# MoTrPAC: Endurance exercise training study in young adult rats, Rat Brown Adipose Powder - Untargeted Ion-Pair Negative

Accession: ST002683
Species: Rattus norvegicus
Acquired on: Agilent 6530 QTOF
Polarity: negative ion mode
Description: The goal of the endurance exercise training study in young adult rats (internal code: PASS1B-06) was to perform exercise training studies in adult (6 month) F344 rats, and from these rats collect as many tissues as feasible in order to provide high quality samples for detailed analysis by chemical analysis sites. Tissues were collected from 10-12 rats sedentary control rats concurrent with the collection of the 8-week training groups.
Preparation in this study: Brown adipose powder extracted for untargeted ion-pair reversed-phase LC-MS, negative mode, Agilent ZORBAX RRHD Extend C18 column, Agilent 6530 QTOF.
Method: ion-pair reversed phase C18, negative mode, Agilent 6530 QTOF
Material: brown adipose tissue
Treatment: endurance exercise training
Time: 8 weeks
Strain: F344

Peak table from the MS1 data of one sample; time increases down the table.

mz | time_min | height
657.058 | 9.92 | 2.9e3
545.973 | 9.92 | 2.3e3
1129.097 | 9.92 | 2.3e3
1089.132 | 9.92 | 2.2e3
1021.090 | 9.92 | 2.2e3
594.062 | 9.92 | 1.9e3
617.960 | 9.94 | 6.4e3
897.015 | 9.94 | 5.7e3
999.110 | 9.94 | 4.2e3
530.007 | 9.94 | 2.6e3
918.998 | 9.94 | 2.4e3
441.042 | 9.94 | 2.4e3
1003.976 | 9.94 | 1.8e3
702.937 | 9.96 | 4.0e3
673.968 | 9.97 | 1.9e3
353.005 | 9.99 | 2.2e3
526.968 | 9.99 | 2.2e3
526.083 | 9.99 | 1.9e3
609.128 | 10.01 | 4.6e3
191.020 | 10.01 | 2.5e3
806.147 | 10.04 | 2.4e3
805.145 | 10.06 | 2.9e3
1089.185 | 10.06 | 2.0e3
1051.947 | 10.07 | 5.8e3
706.122 | 10.07 | 4.1e3
996.011 | 10.07 | 3.4e3
791.096 | 10.07 | 2.1e3
965.999 | 10.07 | 1.8e3
493.107 | 10.11 | 6.8e3
938.194 | 10.11 | 5.3e3
803.839 | 10.11 | 2.8e3
960.177 | 10.11 | 2.2e3
457.603 | 10.11 | 2.1e3
124.984 | 10.19 | 5.9e3
399.100 | 10.19 | 5.8e3
455.098 | 10.19 | 4.6e3
644.146 | 10.19 | 2.7e3
942.247 | 10.21 | 5.2e3
964.228 | 10.21 | 2.2e3
467.181 | 10.22 | 5.9e3
141.017 | 10.22 | 3.4e3
352.246 | 10.27 | 1.9e3
480.860 | 10.29 | 2.2e3
443.251 | 10.34 | 3.3e3
143.992 | 10.37 | 3.3e3
345.134 | 10.39 | 5.9e3
388.061 | 10.42 | 5.0e3
326.193 | 10.42 | 4.0e3
495.021 | 10.42 | 3.8e3
517.003 | 10.42 | 3.0e3
601.981 | 10.42 | 2.7e3
629.156 | 10.42 | 2.3e3
771.936 | 10.42 | 1.9e3
410.043 | 10.44 | 5.2e3
651.138 | 10.44 | 1.8e3
686.958 | 10.47 | 1.9e3
161.914 | 10.51 | 3.8e3
911.764 | 10.51 | 3.6e3
996.742 | 10.51 | 2.4e3
820.770 | 10.52 | 2.2e3
401.899 | 10.56 | 8.2e3
685.045 | 10.56 | 6.8e3
883.213 | 10.56 | 6.6e3
770.023 | 10.56 | 4.9e3
1081.380 | 10.56 | 4.9e3
795.260 | 10.56 | 4.7e3
509.141 | 10.56 | 4.6e3
231.944 | 10.56 | 4.6e3
512.115 | 10.56 | 4.2e3
594.051 | 10.56 | 4.1e3
509.073 | 10.56 | 3.6e3
530.038 | 10.56 | 3.3e3
1053.169 | 10.56 | 3.2e3
764.007 | 10.56 | 3.1e3
527.046 | 10.56 | 3.1e3
855.002 | 10.56 | 3.0e3
1166.357 | 10.56 | 2.9e3
130.945 | 10.56 | 2.9e3
679.027 | 10.56 | 2.9e3
877.195 | 10.56 | 2.6e3
848.982 | 10.56 | 2.5e3
962.172 | 10.56 | 2.3e3
443.065 | 10.56 | 2.1e3
503.124 | 10.56 | 2.1e3
597.092 | 10.57 | 2.2e3
594.117 | 10.57 | 2.0e3
650.814 | 10.59 | 3.6e3
480.860 | 10.59 | 2.2e3
656.831 | 10.61 | 8.2e3
316.921 | 10.61 | 6.8e3
741.809 | 10.61 | 6.0e3
826.786 | 10.61 | 4.4e3
395.882 | 10.61 | 3.8e3
411.149 | 10.61 | 3.2e3
443.125 | 10.61 | 3.2e3
735.792 | 10.61 | 3.1e3
565.838 | 10.61 | 2.8e3
634.930 | 10.61 | 2.0e3
905.747 | 10.61 | 1.9e3
868.066 | 10.61 | 1.8e3
